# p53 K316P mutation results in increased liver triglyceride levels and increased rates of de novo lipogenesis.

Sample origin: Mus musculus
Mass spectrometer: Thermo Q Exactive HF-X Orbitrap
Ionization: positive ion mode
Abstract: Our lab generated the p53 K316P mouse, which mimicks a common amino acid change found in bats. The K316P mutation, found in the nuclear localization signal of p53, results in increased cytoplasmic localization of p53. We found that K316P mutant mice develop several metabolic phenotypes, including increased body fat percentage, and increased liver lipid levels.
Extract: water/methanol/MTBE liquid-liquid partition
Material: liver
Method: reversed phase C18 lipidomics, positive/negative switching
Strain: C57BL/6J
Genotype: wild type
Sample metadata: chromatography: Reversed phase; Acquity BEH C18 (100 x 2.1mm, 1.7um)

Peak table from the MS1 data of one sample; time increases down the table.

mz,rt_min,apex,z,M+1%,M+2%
723.735,12.67,4.4e6,-,-,-
812.676,12.67,4.1e6,-,-,-
737.750,12.67,3.7e6,-,-,-
856.710,12.67,3.0e6,-,-,-
1019.711,12.67,1.8e6,-,-,-
766.537,12.67,1.6e6,-,-,-
790.536,12.67,1.5e6,-,-,-
547.508,12.67,1.3e6,-,-,-
663.338,12.67,1.1e6,-,-,-
607.567,12.70,2.2e7,1,40,15
620.707,12.70,1.9e7,1,49,11
647.559,12.70,1.2e7,1,41,9
631.564,12.70,1.0e7,1,48,-
591.572,12.70,7.9e6,1,41,-
633.583,12.70,4.8e6,1,48,-
648.631,12.70,4.6e6,1,48,-
635.653,12.70,2.3e6,-,-,-
698.668,12.70,2.2e6,-,-,-
685.575,12.70,2.1e6,-,-,-
799.666,12.70,2.0e6,-,-,-
688.623,12.70,1.9e6,-,-,-
824.677,12.70,1.7e6,-,-,-
491.447,12.70,1.4e6,-,-,-
1354.354,12.70,1.4e6,1,80,-
910.751,12.70,1.1e6,-,-,-
872.712,12.72,2.3e7,1,55,18
964.741,12.72,1.3e7,-,-,-
919.680,12.72,1.2e7,1,64,-
605.549,12.72,8.7e6,1,40,-
808.703,12.72,8.3e6,1,61,-
683.597,12.72,6.5e6,-,-,-
628.537,12.72,6.5e6,-,-,-
341.305,12.72,6.1e6,1,23,-
643.604,12.72,5.9e6,-,-,-
339.290,12.72,5.8e6,1,24,-
935.654,12.72,4.4e6,1,81,-
673.576,12.72,4.2e6,-,-,-
646.650,12.72,3.7e6,-,-,-
565.557,12.72,3.5e6,-,-,-
826.716,12.72,2.3e6,1,63,-
668.620,12.72,2.0e6,-,-,-
468.413,12.72,1.4e6,-,-,-
986.674,12.72,1.2e6,-,-,-
521.457,12.72,1.1e6,-,-,-
908.732,12.72,9.0e5,-,-,-
837.550,12.72,8.3e5,-,-,-
689.570,12.74,6.1e6,1,41,-
711.591,12.74,6.0e6,1,46,-
936.766,12.74,4.9e6,1,62,-
893.664,12.74,4.1e6,1,58,-
489.431,12.74,3.1e6,-,-,-
962.781,12.74,3.0e6,1,67,-
647.632,12.74,2.7e6,-,-,-
706.635,12.74,2.6e6,-,-,-
725.606,12.74,2.6e6,-,-,-
1006.785,12.74,2.6e6,-,-,-
451.415,12.74,2.5e6,-,-,-
642.605,12.74,2.2e6,-,-,-
686.619,12.74,1.9e6,-,-,-
1419.933,12.74,1.5e6,-,-,-
1032.801,12.74,1.5e6,-,-,-
920.740,12.74,1.5e6,-,-,-
960.764,12.74,1.2e6,-,-,-
541.426,12.74,1.2e6,-,-,-
493.426,12.74,1.0e6,-,-,-
888.709,12.76,1.3e7,1,58,-
1054.299,12.76,8.6e6,1,99,105
608.634,12.76,5.5e6,-,-,-
308.295,12.76,1.6e6,-,-,-
705.544,12.76,1.3e6,-,-,-
543.442,12.76,1.1e6,-,-,-
496.445,12.76,1.0e6,-,-,-
906.768,12.76,8.5e5,-,-,-
657.581,12.79,1.1e7,1,39,-
617.587,12.79,1.1e7,-,-,-
337.274,12.79,7.9e6,1,28,-
843.650,12.79,5.4e6,1,51,20
1011.684,12.79,5.1e6,1,56,-
635.598,12.79,4.7e6,-,-,-
715.587,12.79,4.2e6,-,-,-
1465.977,12.79,2.1e6,1,86,-
859.621,12.79,1.6e6,-,-,-
901.728,12.79,1.1e6,-,-,-
1040.771,12.81,2.0e7,1,85,29
911.653,12.81,1.2e7,1,65,25
741.602,12.81,1.1e7,1,58,-
995.711,12.81,1.1e7,1,69,-
898.727,12.81,7.1e6,1,68,-
439.379,12.81,6.1e6,1,32,-
1496.967,12.81,4.6e6,-,-,-
767.615,12.81,4.2e6,1,60,-
1128.849,12.81,4.1e6,1,81,-
764.524,12.81,3.7e6,-,-,-
397.368,12.81,3.2e6,-,-,-
694.635,12.81,3.0e6,-,-,-
695.504,12.81,3.0e6,-,-,-
792.555,12.81,2.0e6,-,-,-
1462.974,12.81,2.0e6,1,98,-
1512.991,12.81,1.9e6,1,102,-
744.555,12.81,1.4e6,-,-,-
736.645,12.83,2.4e7,1,49,13
638.644,12.83,1.4e7,1,47,-
873.697,12.83,1.2e7,1,72,-
710.629,12.83,1.0e7,1,53,19
762.661,12.83,9.5e6,1,59,17
593.457,12.83,7.0e6,1,46,-
699.593,12.83,6.8e6,1,59,-
411.347,12.83,6.2e6,-,-,-
463.378,12.83,6.0e6,-,-,-
720.686,12.83,6.0e6,-,-,-
658.650,12.83,4.8e6,-,-,-
1446.952,12.83,4.5e6,-,-,-
491.410,12.83,3.6e6,-,-,-
437.362,12.83,3.4e6,-,-,-
465.394,12.83,2.4e6,-,-,-
690.676,12.83,2.3e6,-,-,-
788.676,12.86,3.4e7,1,57,15
645.488,12.86,3.2e7,1,53,-
777.618,12.86,2.9e7,1,64,17
603.441,12.86,2.4e7,1,47,14
671.503,12.86,2.2e7,1,49,-
535.378,12.86,2.1e7,1,39,-
577.425,12.86,1.8e7,1,39,-
659.503,12.86,1.6e7,1,50,-
467.315,12.86,1.6e7,1,31,-
509.363,12.86,1.4e7,1,28,-
961.669,12.86,1.3e7,1,73,-
840.687,12.86,1.3e7,1,59,-
763.602,12.86,1.3e7,1,68,-
591.441,12.86,1.2e7,1,46,-
793.632,12.86,1.2e7,1,67,-
739.566,12.86,1.2e7,1,60,-
699.535,12.86,1.2e7,1,45,-
882.731,12.86,1.0e7,1,76,-
523.379,12.86,1.0e7,1,39,-
727.565,12.86,9.9e6,1,41,-
399.253,12.86,9.6e6,-,-,-
599.555,12.86,9.6e6,1,57,-
545.508,12.86,9.4e6,1,47,-
237.112,12.86,8.6e6,-,-,-
455.316,12.86,8.5e6,-,-,-
441.300,12.86,8.3e6,-,-,-
896.746,12.86,8.3e6,1,86,-
924.715,12.86,7.6e6,-,-,-
839.663,12.86,7.3e6,-,-,-
685.518,12.86,7.1e6,-,-,-
643.472,12.86,6.5e6,1,51,-
477.446,12.86,6.3e6,-,-,-
854.704,12.86,6.2e6,1,67,-
617.457,12.86,6.0e6,1,46,-
682.670,12.86,5.7e6,-,-,-
481.331,12.86,5.4e6,-,-,-
589.425,12.86,5.2e6,-,-,-
373.237,12.86,5.1e6,-,-,-
507.347,12.86,5.0e6,-,-,-
331.190,12.86,4.9e6,-,-,-
631.472,12.86,4.7e6,-,-,-
575.410,12.86,4.6e6,-,-,-
263.128,12.86,4.5e6,-,-,-
251.128,12.86,4.4e6,-,-,-
549.394,12.86,4.1e6,-,-,-
409.383,12.86,4.0e6,-,-,-
725.550,12.86,4.0e6,-,-,-
563.409,12.86,3.9e6,-,-,-
533.456,12.86,3.9e6,-,-,-
395.367,12.86,3.7e6,-,-,-
231.102,12.86,3.6e6,-,-,-
453.300,12.86,3.6e6,-,-,-
495.347,12.86,3.6e6,-,-,-
868.719,12.86,3.6e6,1,74,-
657.488,12.86,3.4e6,-,-,-
611.556,12.86,3.3e6,-,-,-
219.102,12.86,3.2e6,-,-,-
689.643,12.86,3.2e6,-,-,-
463.430,12.86,3.1e6,-,-,-
413.268,12.86,3.1e6,-,-,-
944.748,12.86,2.6e6,-,-,-
1086.795,12.86,2.4e6,-,-,-
1201.866,12.86,2.1e6,-,-,-
903.739,12.86,1.9e6,-,-,-
823.663,12.86,1.8e6,-,-,-
388.394,12.86,1.6e6,-,-,-
1092.767,12.86,1.6e6,-,-,-
1420.936,12.86,1.3e6,-,-,-
1467.250,12.88,1.8e7,1,114,59
830.664,12.88,3.5e6,-,-,-
1154.870,12.88,2.0e6,-,-,-
836.544,12.88,1.7e6,-,-,-
619.311,12.88,1.3e6,-,-,-
369.352,12.88,1.1e6,-,-,-
1300.283,12.90,2.9e7,1,89,-
602.624,12.90,2.7e7,1,46,-
282.279,12.90,2.0e7,1,23,-
688.600,12.90,1.9e7,1,45,-
737.749,12.90,1.3e7,1,48,-
751.766,12.90,9.9e6,1,70,-
368.389,12.90,9.9e6,-,-,-
656.654,12.90,7.2e6,-,-,-
1445.268,12.90,4.9e6,-,-,-
567.441,12.90,2.5e6,-,-,-
893.727,12.92,1.2e7,1,44,-
869.664,12.92,1.2e7,1,63,-
818.760,12.92,4.6e6,-,-,-
1545.316,12.92,4.4e6,1,85,-
812.545,12.92,2.7e6,-,-,-
814.693,12.95,3.0e7,-,-,-
684.614,12.95,1.2e7,1,51,-
888.765,12.95,1.0e7,1,61,-
819.652,12.95,8.8e6,1,58,22
914.781,12.95,8.7e6,1,68,-
579.535,12.95,6.0e6,1,44,-
1571.334,12.95,5.9e6,1,113,63
712.682,12.95,5.0e6,1,45,-
517.426,12.95,4.9e6,1,40,-
885.637,12.95,3.5e6,1,70,-
1395.936,12.95,3.4e6,1,98,40
871.737,12.95,2.8e6,-,-,-
662.645,12.95,2.7e6,-,-,-
616.503,12.95,2.1e6,-,-,-
923.765,12.95,1.8e6,-,-,-
937.669,12.97,2.8e7,1,68,27
619.473,12.97,1.7e7,1,45,-
519.442,12.97,5.8e6,1,38,-
1000.833,12.97,5.5e6,1,53,27
847.679,12.97,3.6e6,1,63,-
958.791,12.97,3.5e6,-,-,-
412.351,12.97,1.6e6,-,-,-
1186.848,12.97,1.4e6,-,-,-
1104.804,12.97,1.4e6,-,-,-
537.488,12.97,1.2e6,-,-,-
987.685,12.99,2.5e7,1,66,33
1421.950,12.99,2.4e7,1,90,45
950.727,12.99,1.6e7,1,41,-
1042.787,12.99,1.4e7,1,76,-
669.488,12.99,9.7e6,1,41,-
1438.977,12.99,9.5e6,1,88,-
1443.932,12.99,5.7e6,1,99,-
1021.727,12.99,5.1e6,-,-,-
1050.850,12.99,3.4e6,1,78,-
1513.910,12.99,3.4e6,-,-,-
1036.833,12.99,2.7e6,-,-,-
409.331,12.99,1.6e6,-,-,-
655.567,12.99,1.2e6,-,-,-
1491.920,13.01,8.8e6,1,98,-
1488.994,13.01,5.3e6,1,95,-
338.342,13.01,4.1e6,-,-,-
724.645,13.01,2.9e6,-,-,-
1485.918,13.01,2.7e6,1,100,-
1008.802,13.01,2.4e6,-,-,-
698.629,13.01,1.7e6,-,-,-
750.661,13.04,1.5e7,1,59,-
874.786,13.04,1.2e7,1,54,-
872.772,13.04,9.5e6,1,65,-
543.441,13.04,7.5e6,1,38,-
776.676,13.04,6.9e6,1,57,-
686.644,13.04,6.1e6,-,-,-
876.800,13.04,5.8e6,1,61,-
664.660,13.04,5.6e6,1,52,-
832.716,13.04,5.2e6,1,54,-
808.682,13.04,4.9e6,-,-,-
902.816,13.04,3.8e6,1,48,-
628.639,13.04,3.7e6,1,50,-
755.616,13.04,3.5e6,-,-,-
477.394,13.04,3.3e6,-,-,-
901.805,13.04,3.0e6,-,-,-
581.457,13.04,3.0e6,-,-,-
809.587,13.04,2.9e6,-,-,-
848.770,13.04,2.3e6,-,-,-
835.604,13.04,2.1e6,-,-,-
765.527,13.04,2.1e6,-,-,-
853.713,13.04,2.1e6,-,-,-
913.769,13.04,1.9e6,-,-,-
756.553,13.04,1.8e6,-,-,-
762.597,13.04,1.6e6,-,-,-
789.616,13.04,1.5e6,-,-,-
326.378,13.04,1.3e6,-,-,-
804.553,13.04,1.2e6,-,-,-
242.284,13.06,3.5e7,1,18,-
569.456,13.06,3.0e7,1,43,-
1519.961,13.06,3.0e7,1,93,47
849.697,13.06,2.8e7,1,63,-
882.734,13.06,2.6e7,1,64,25
1128.316,13.06,1.8e7,1,107,106
887.653,13.06,1.3e7,1,53,-
368.425,13.06,1.1e7,-,-,-
845.663,13.06,1.0e7,1,60,-
704.692,13.06,6.5e6,-,-,-
910.746,13.06,5.4e6,1,63,-
1541.942,13.06,5.2e6,1,102,-
802.691,13.06,4.7e6,1,38,-
936.805,13.06,4.1e6,1,69,-
950.817,13.06,4.0e6,-,-,-
861.637,13.06,3.5e6,1,60,-
1486.453,13.06,2.3e6,-,-,-
994.331,13.06,2.2e6,-,-,-
959.791,13.06,2.1e6,-,-,-
857.753,13.06,1.9e6,-,-,-
908.771,13.06,1.9e6,-,-,-
505.425,13.06,1.9e6,-,-,-
828.709,13.08,5.4e6,-,-,-
696.686,13.08,5.4e6,-,-,-
697.691,13.08,4.1e6,-,-,-
678.676,13.08,2.2e6,-,-,-
537.536,13.08,1.9e6,-,-,-
1203.860,13.08,1.5e6,-,-,-
1435.966,13.11,9.3e6,1,96,42
1457.950,13.11,2.5e6,-,-,-
1087.798,13.11,1.6e6,-,-,-
1013.701,13.13,3.1e7,1,76,33
1012.835,13.13,1.7e7,1,67,-
1026.849,13.13,1.5e7,1,77,31
213.164,13.13,8.8e6,-,-,-
984.804,13.13,7.6e6,1,67,-
585.488,13.13,6.0e6,-,-,-
823.682,13.13,5.6e6,1,69,-
1814.501,13.13,4.6e6,-,-,-
938.778,13.13,4.5e6,1,51,-
980.770,13.13,4.3e6,-,-,-
201.164,13.13,3.9e6,-,-,-
1034.818,13.13,3.8e6,-,-,-
907.716,13.13,3.5e6,1,83,-
1872.428,13.13,2.9e6,1,112,-
1822.417,13.13,2.4e6,1,136,81
856.733,13.13,2.1e6,-,-,-
913.668,13.15,3.0e7,1,64,31
695.503,13.15,1.6e7,1,47,-
1518.027,13.15,1.5e7,1,46,-
974.729,13.15,8.6e6,-,-,-
1522.976,13.15,8.0e6,1,108,-
1062.848,13.15,6.7e6,1,58,-
1076.863,13.15,6.0e6,-,-,-
1023.737,13.15,2.2e6,-,-,-
613.483,13.15,2.0e6,-,-,-
1495.960,13.17,2.9e7,1,91,-
1018.785,13.17,2.4e7,1,94,47
874.727,13.17,1.8e7,-,-,-
962.819,13.17,1.6e7,1,59,-
976.831,13.17,1.3e7,1,71,18
619.603,13.17,7.2e6,-,-,-
1156.886,13.17,7.1e6,1,75,-
936.762,13.17,5.9e6,1,59,-
491.446,13.17,4.4e6,-,-,-
676.662,13.17,3.8e6,-,-,-
857.703,13.17,3.6e6,1,76,-
990.704,13.17,3.3e6,-,-,-
339.289,13.17,3.2e6,-,-,-
948.802,13.17,3.0e6,-,-,-
637.613,13.17,2.8e6,-,-,-
541.426,13.17,2.5e6,-,-,-
367.321,13.17,1.9e6,-,-,-
1397.948,13.20,2.5e7,1,89,47
878.723,13.20,2.3e7,1,45,-
1414.977,13.20,9.6e6,1,91,-
495.441,13.20,8.3e6,1,38,-
240.232,13.20,7.1e6,-,-,-
1420.936,13.20,4.7e6,-,-,-
935.791,13.20,2.9e6,-,-,-
343.296,13.20,2.7e6,-,-,-
661.612,13.20,1.5e6,-,-,-
712.645,13.22,2.0e7,1,41,17
467.409,13.22,1.1e7,-,-,-
941.803,13.22,6.9e6,-,-,-
593.457,13.22,5.7e6,-,-,-
967.818,13.22,4.8e6,-,-,-
523.472,13.22,4.1e6,-,-,-
549.488,13.22,3.9e6,-,-,-
479.445,13.22,3.3e6,-,-,-
812.610,13.22,2.8e6,-,-,-
369.352,13.22,2.1e6,-,-,-
880.739,13.24,3.5e7,1,56,-
1487.937,13.24,2.5e7,1,96,46
738.660,13.24,1.3e7,1,59,23
1551.100,13.24,1.2e7,1,85,44
491.409,13.24,9.7e6,-,-,-
439.378,13.24,6.9e6,-,-,-
493.426,13.24,6.7e6,1,29,-
1509.054,13.24,6.5e6,1,61,-
583.472,13.24,4.8e6,-,-,-
465.394,13.24,4.6e6,-,-,-
863.712,13.24,3.2e6,-,-,-
586.492,13.24,2.9e6,-,-,-
930.754,13.26,3.3e7,1,60,-
1537.084,13.26,8.4e6,1,70,40
1187.748,13.26,7.7e6,1,83,37
1169.742,13.26,7.0e6,1,64,-
1431.972,13.26,7.0e6,1,121,-
1497.045,13.26,4.5e6,-,-,-
1503.902,13.26,3.3e6,-,-,-
519.441,13.29,2.2e7,1,41,-
977.761,13.29,1.8e7,1,83,-
904.739,13.29,1.7e7,-,-,-
697.518,13.29,8.1e6,-,-,-
799.680,13.29,6.3e6,-,-,-
666.677,13.29,3.0e6,-,-,-
940.793,13.29,2.3e6,-,-,-
671.503,13.31,2.1e7,1,60,-
1002.848,13.31,1.7e7,1,98,-
960.802,13.31,1.2e7,1,59,-
890.781,13.31,8.7e6,1,53,-
1044.800,13.31,7.5e6,1,72,-
